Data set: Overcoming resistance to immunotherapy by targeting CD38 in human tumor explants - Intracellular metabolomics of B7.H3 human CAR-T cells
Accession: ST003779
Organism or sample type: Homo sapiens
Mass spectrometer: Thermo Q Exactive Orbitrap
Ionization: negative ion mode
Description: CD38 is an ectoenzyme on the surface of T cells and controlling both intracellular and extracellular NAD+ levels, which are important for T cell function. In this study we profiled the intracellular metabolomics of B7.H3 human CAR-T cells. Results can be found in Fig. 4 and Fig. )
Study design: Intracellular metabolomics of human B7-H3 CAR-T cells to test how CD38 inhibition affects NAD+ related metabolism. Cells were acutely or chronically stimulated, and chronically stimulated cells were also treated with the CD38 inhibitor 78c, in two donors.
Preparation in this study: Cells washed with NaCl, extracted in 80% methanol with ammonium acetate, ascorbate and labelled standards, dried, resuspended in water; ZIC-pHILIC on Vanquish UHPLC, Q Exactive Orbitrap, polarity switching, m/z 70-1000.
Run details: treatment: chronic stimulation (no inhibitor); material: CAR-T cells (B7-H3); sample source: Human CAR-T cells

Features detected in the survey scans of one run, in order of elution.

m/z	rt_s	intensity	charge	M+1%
281.077	247	2.3e5	-	-
267.062	247	2.2e5	-	-
349.003	247	2.0e5	-	-
122.044	248	2.1e5	-	-
486.136	250	4.7e5	1	26
371.062	250	1.7e5	-	-
429.027	251	5.4e5	1	16
247.033	251	3.6e5	-	-
230.086	251	1.8e5	-	-
256.065	252	1.0e6	1	15
655.127	252	2.6e5	1	30
360.023	252	1.6e5	-	-
437.013	254	3.8e5	-	-
286.028	254	1.9e5	-	-
366.109	255	2.7e5	-	-
319.067	255	1.9e5	-	-
367.105	256	1.0e6	1	14
96.977	256	7.8e5	-	-
283.029	256	6.8e5	-	-
153.990	256	6.3e5	-	-
443.111	256	4.6e5	1	18
413.083	256	4.3e5	-	-
532.141	256	4.3e5	1	23
399.056	256	4.1e5	-	-
359.036	256	3.5e5	-	-
275.040	256	3.2e5	-	-
507.115	256	1.8e5	-	-
395.063	256	1.8e5	-	-
365.137	256	1.5e5	-	-
365.124	256	1.5e5	-	-
366.121	257	5.8e5	1	13
361.007	257	2.3e5	-	-
379.068	257	1.8e5	-	-
285.025	259	1.3e6	-	-
241.035	259	5.5e5	-	-
195.041	259	5.1e5	-	-
156.002	259	1.8e5	-	-
335.078	259	1.7e5	-	-
178.050	261	6.1e5	1	18
409.079	261	2.4e5	-	-
358.095	261	1.7e5	-	-
163.040	261	1.5e5	-	-
103.003	262	1.1e6	-	-
132.056	262	7.9e5	-	-
121.052	262	4.6e5	-	-
163.062	262	3.4e5	-	-
130.041	262	2.3e5	-	-
88.988	262	2.0e5	-	-
321.063	262	1.6e5	-	-
224.103	262	1.6e5	-	-
200.093	262	1.6e5	-	-
374.099	262	1.5e5	-	-
141.067	264	1.3e6	1	9
193.061	264	8.5e5	-	-
394.964	264	8.4e5	1	15
238.035	264	5.0e5	-	-
228.126	264	4.4e5	-	-
215.056	264	3.5e5	-	-
357.046	264	1.7e5	-	-
208.028	265	6.6e5	-	-
134.047	265	5.1e5	1	12
194.093	265	3.1e5	-	-
477.099	265	2.6e5	-	-
96.009	265	1.6e5	-	-
224.056	265	1.5e5	-	-
103.999	266	3.8e5	-	-
155.035	266	3.0e5	-	-
215.067	266	2.8e5	-	-
369.046	266	2.3e5	-	-
307.112	267	1.1e6	1	18
230.100	267	1.6e5	-	-
228.051	270	5.9e5	1	12
142.014	271	2.7e5	-	-
95.980	272	1.2e6	-	-
87.008	272	1.1e6	-	-
211.024	273	8.4e5	1	11
199.072	273	3.4e5	-	-
219.051	273	2.8e5	-	-
404.046	273	2.6e5	-	-
243.014	273	2.1e5	-	-
525.098	274	1.6e5	-	-
199.024	276	5.5e5	-	-
157.014	276	3.2e5	-	-
338.071	276	1.6e5	-	-
115.070	277	1.1e6	-	-
145.014	277	8.8e5	-	-
478.054	277	4.2e5	-	-
177.028	277	2.8e5	-	-
390.018	277	2.4e5	-	-
520.093	277	1.6e5	-	-
112.051	278	3.7e5	-	-
185.009	278	3.4e5	-	-
576.092	278	2.5e5	-	-
310.025	278	1.9e5	-	-
132.056	279	8.6e5	-	-
163.062	279	7.9e5	-	-
148.051	279	7.3e5	-	-
121.052	279	6.5e5	-	-
171.067	279	5.4e5	-	-
133.052	279	5.4e5	-	-
175.062	279	5.2e5	-	-
125.024	279	4.9e5	-	-
150.067	279	4.0e5	-	-
433.062	279	4.0e5	-	-
189.078	279	3.8e5	-	-
161.046	279	3.6e5	-	-
179.057	279	3.2e5	-	-
86.025	279	3.0e5	-	-
313.037	279	2.7e5	-	-
213.040	279	2.5e5	-	-
166.062	279	2.4e5	-	-
135.020	279	2.4e5	-	-
177.078	279	2.2e5	-	-
144.056	279	2.2e5	-	-
216.088	279	2.2e5	-	-
135.067	279	2.2e5	-	-
191.057	279	2.1e5	-	-
597.070	279	1.6e5	-	-
276.072	279	1.6e5	-	-
269.030	280	1.1e6	1	16
225.040	280	7.1e5	-	-
303.035	280	5.4e5	1	15
392.017	280	1.6e5	-	-
309.022	281	1.3e6	-	-
510.081	281	8.7e5	1	27
443.063	281	7.5e5	1	16
183.029	281	5.0e5	-	-
139.003	281	3.8e5	-	-
319.030	281	3.7e5	-	-
468.991	281	3.5e5	1	21
240.051	281	3.4e5	-	-
479.068	281	2.1e5	-	-
302.051	281	1.7e5	-	-
321.046	281	1.7e5	-	-
442.066	281	1.7e5	-	-
245.010	281	1.5e5	-	-
498.109	281	1.5e5	-	-
85.029	283	1.2e6	-	-
189.004	283	1.1e6	1	8
89.024	283	9.6e5	-	-
575.089	283	8.8e5	-	-
210.040	283	8.5e5	1	11
135.029	283	5.4e5	-	-
350.036	283	5.2e5	-	-
315.035	283	4.9e5	1	15
529.094	283	4.0e5	1	27
174.016	283	3.6e5	-	-
187.025	283	3.1e5	-	-
328.980	283	2.8e5	-	-
166.051	283	2.8e5	-	-
583.074	283	2.1e5	-	-
112.971	283	1.6e5	-	-
184.025	283	1.6e5	-	-
175.017	283	1.5e5	-	-
487.053	283	1.5e5	-	-
347.042	283	1.5e5	-	-
117.019	284	1.3e6	-	-
221.030	284	9.4e5	-	-
391.014	284	9.3e5	-	-
337.067	284	6.7e5	-	-
303.053	284	1.9e5	-	-
155.002	284	1.8e5	-	-
215.019	284	1.5e5	-	-
218.103	285	3.2e5	-	-
153.030	286	4.6e5	-	-
213.088	286	3.8e5	-	-
228.088	286	3.5e5	-	-
123.020	286	3.4e5	-	-
150.030	286	3.0e5	-	-
176.046	286	3.0e5	-	-
152.046	286	2.9e5	-	-
159.031	286	2.6e5	-	-
188.057	286	2.5e5	-	-
108.056	286	2.3e5	-	-
185.045	286	2.2e5	-	-
284.040	286	2.0e5	-	-
201.021	286	1.7e5	-	-
94.977	286	1.6e5	-	-
161.009	287	3.1e5	-	-
221.066	288	9.4e5	1	10
171.029	288	7.5e5	-	-
232.924	288	6.1e5	-	-
113.024	288	4.0e5	-	-
153.019	289	4.1e5	-	-
242.030	289	4.0e5	-	-
442.079	289	3.3e5	-	-
303.062	293	2.7e5	-	-
133.014	293	1.8e5	-	-
156.075	295	5.2e5	-	-
317.051	295	3.2e5	-	-
271.045	295	1.7e5	-	-
254.078	296	4.8e5	-	-
565.105	296	1.6e5	-	-
141.019	298	3.9e5	-	-
273.072	298	3.0e5	-	-
214.091	298	1.5e5	-	-
118.041	299	1.4e6	-	-
157.052	299	1.3e6	-	-
133.052	299	1.3e6	-	-
159.067	299	1.2e6	-	-
134.036	299	1.1e6	-	-
175.062	299	1.1e6	-	-
154.947	299	1.1e6	-	-
136.051	299	9.5e5	-	-
130.041	299	9.3e5	-	-
147.067	299	9.1e5	-	-
120.056	299	8.7e5	-	-
186.078	299	8.1e5	-	-
189.078	299	7.7e5	-	-
162.067	299	7.7e5	-	-
119.025	299	7.1e5	-	-
173.083	299	6.7e5	-	-
200.094	299	6.6e5	-	-
150.067	299	6.5e5	-	-
202.073	299	6.5e5	-	-
198.078	299	6.5e5	-	-
187.062	299	6.4e5	-	-
177.078	299	5.6e5	-	-
105.045	299	5.4e5	-	-
161.047	299	5.3e5	-	-
216.088	299	5.3e5	-	-
172.063	299	5.2e5	-	-
201.078	299	5.1e5	-	-
184.062	299	5.1e5	-	-
214.073	299	5.1e5	-	-
173.046	299	4.9e5	-	-
160.051	299	4.8e5	-	-
146.072	299	4.7e5	-	-
228.089	299	4.6e5	-	-
124.051	299	4.4e5	-	-
225.089	299	4.3e5	-	-
149.046	299	4.3e5	-	-
178.062	299	4.3e5	-	-
185.083	299	4.3e5	-	-
179.057	299	4.2e5	-	-
146.036	299	4.2e5	-	-
133.040	299	4.1e5	-	-
331.047	299	4.1e5	-	-
210.078	299	4.1e5	-	-
164.046	299	3.9e5	-	-
212.094	299	3.9e5	-	-
203.093	299	3.8e5	-	-
183.067	299	3.7e5	-	-
166.062	299	3.7e5	-	-
190.073	299	3.7e5	-	-
135.067	299	3.6e5	-	-
191.057	299	3.6e5	-	-
125.035	299	3.5e5	-	-
205.073	299	3.5e5	-	-
232.083	299	3.4e5	-	-
409.025	299	3.3e5	-	-
196.062	299	3.2e5	-	-
158.047	299	3.2e5	-	-
173.957	299	3.2e5	-	-
138.067	299	3.1e5	-	-
230.104	299	3.1e5	-	-
255.099	299	3.0e5	-	-
158.036	299	2.9e5	-	-
174.067	299	2.9e5	-	-
191.093	299	2.9e5	-	-
239.104	299	2.8e5	-	-
162.030	299	2.7e5	-	-
190.062	299	2.6e5	-	-
120.020	299	2.6e5	-	-
199.062	299	2.5e5	-	-
164.083	299	2.4e5	-	-
237.089	299	2.4e5	-	-
244.083	299	2.3e5	-	-
253.083	299	2.3e5	-	-
213.078	299	2.3e5	-	-
156.030	299	2.3e5	-	-
174.078	299	2.3e5	-	-
158.072	299	2.2e5	-	-
203.057	299	2.2e5	-	-
194.057	299	2.2e5	-	-
169.051	299	2.1e5	-	-
243.099	299	2.1e5	-	-
215.093	299	2.1e5	-	-
223.073	299	2.1e5	-	-
180.077	299	2.1e5	-	-
224.094	299	2.0e5	-	-
240.089	299	2.0e5	-	-
267.099	299	2.0e5	-	-
294.110	299	1.9e5	-	-
134.072	299	1.8e5	-	-
266.115	299	1.8e5	-	-
143.035	299	1.8e5	-	-
189.041	299	1.7e5	-	-
216.051	299	1.5e5	-	-
285.109	299	1.5e5	-	-
242.067	299	1.5e5	-	-
173.009	300	8.8e5	-	-
197.009	301	4.1e5	-	-
277.056	301	3.4e5	-	-
166.018	301	2.8e5	-	-
405.057	301	2.2e5	-	-
229.134	301	1.6e5	-	-
258.061	302	7.3e5	-	-
345.063	302	4.2e5	-	-
127.040	302	2.0e5	-	-
207.044	303	3.4e5	-	-
281.077	303	2.5e5	-	-
170.996	303	2.5e5	-	-
130.051	305	1.6e5	-	-
185.092	307	2.8e5	-	-
293.051	308	3.3e5	-	-
155.046	308	2.1e5	-	-
181.050	308	1.5e5	-	-
301.084	309	4.2e5	-	-
241.035	309	4.1e5	-	-
182.045	309	3.1e5	-	-
250.019	309	3.0e5	-	-
330.063	309	2.0e5	-	-
279.098	309	1.9e5	-	-
300.088	309	1.6e5	-	-
100.040	312	5.6e5	-	-
135.031	312	2.2e5	-	-
327.996	314	5.0e5	-	-
129.038	314	2.8e5	-	-
289.103	315	2.2e5	-	-
327.000	315	1.5e5	-	-
365.062	316	4.9e5	1	18
135.031	316	2.1e5	-	-
153.067	317	9.3e5	1	9
247.045	317	6.6e5	-	-
84.045	317	4.2e5	-	-
117.036	317	4.2e5	-	-
457.143	317	1.6e5	-	-
283.056	317	1.5e5	-	-
341.099	317	1.5e5	-	-
260.049	319	3.9e5	-	-
140.035	319	2.3e5	-	-
245.077	319	2.2e5	-	-
225.051	320	7.0e5	-	-
217.035	320	3.3e5	-	-
74.025	320	1.8e5	-	-
383.073	320	1.5e5	-	-
98.024	321	1.0e6	-	-
88.040	321	3.6e5	-	-
371.062	321	2.4e5	-	-
220.046	321	2.0e5	-	-
454.139	321	1.9e5	-	-
142.051	321	1.6e5	-	-
121.052	322	1.3e6	-	-
171.067	322	1.1e6	-	-
133.052	322	9.7e5	-	-
157.052	322	9.5e5	-	-
118.041	322	9.1e5	-	-
147.067	322	5.9e5	-	-
200.094	322	4.6e5	-	-
149.046	322	2.7e5	-	-
191.093	322	2.5e5	-	-
135.067	322	2.5e5	-	-
327.046	322	2.0e5	-	-
267.099	322	1.7e5	-	-
133.060	322	1.6e5	-	-
239.104	322	1.6e5	-	-
174.078	322	1.5e5	-	-
230.086	323	3.2e5	-	-
152.035	323	2.8e5	-	-
346.046	323	2.3e5	-	-
147.049	323	2.1e5	-	-
299.040	323	2.1e5	-	-
289.056	323	2.0e5	-	-
108.020	324	3.9e5	-	-
172.080	324	2.2e5	-	-
244.026	324	1.8e5	-	-
124.040	324	1.8e5	-	-
321.063	324	1.7e5	-	-
475.089	324	1.6e5	-	-
443.063	324	1.5e5	-	-
257.030	326	9.1e5	-	-
347.042	326	7.4e5	1	16
301.072	326	5.5e5	-	-
327.984	326	3.5e5	-	-
385.105	326	3.4e5	-	-
346.058	326	3.1e5	-	-
245.010	326	2.9e5	-	-
339.083	326	2.8e5	-	-
331.030	326	2.3e5	-	-
256.026	326	1.7e5	-	-
250.007	327	7.8e5	-	-
188.986	327	3.2e5	-	-
183.006	327	3.0e5	-	-
461.073	327	2.7e5	-	-
398.056	327	1.8e5	-	-
356.079	327	1.7e5	-	-
328.980	328	1.3e6	1	17
101.024	328	6.3e5	-	-
173.026	328	4.4e5	-	-
245.047	329	6.9e5	-	-
463.072	329	4.1e5	-	-
303.070	329	2.8e5	-	-
463.035	330	4.0e5	-	-
329.051	330	2.1e5	-	-
319.047	330	1.9e5	-	-
352.088	330	1.5e5	-	-
136.101	331	6.4e5	-	-
218.067	331	3.0e5	-	-
357.046	331	2.4e5	-	-
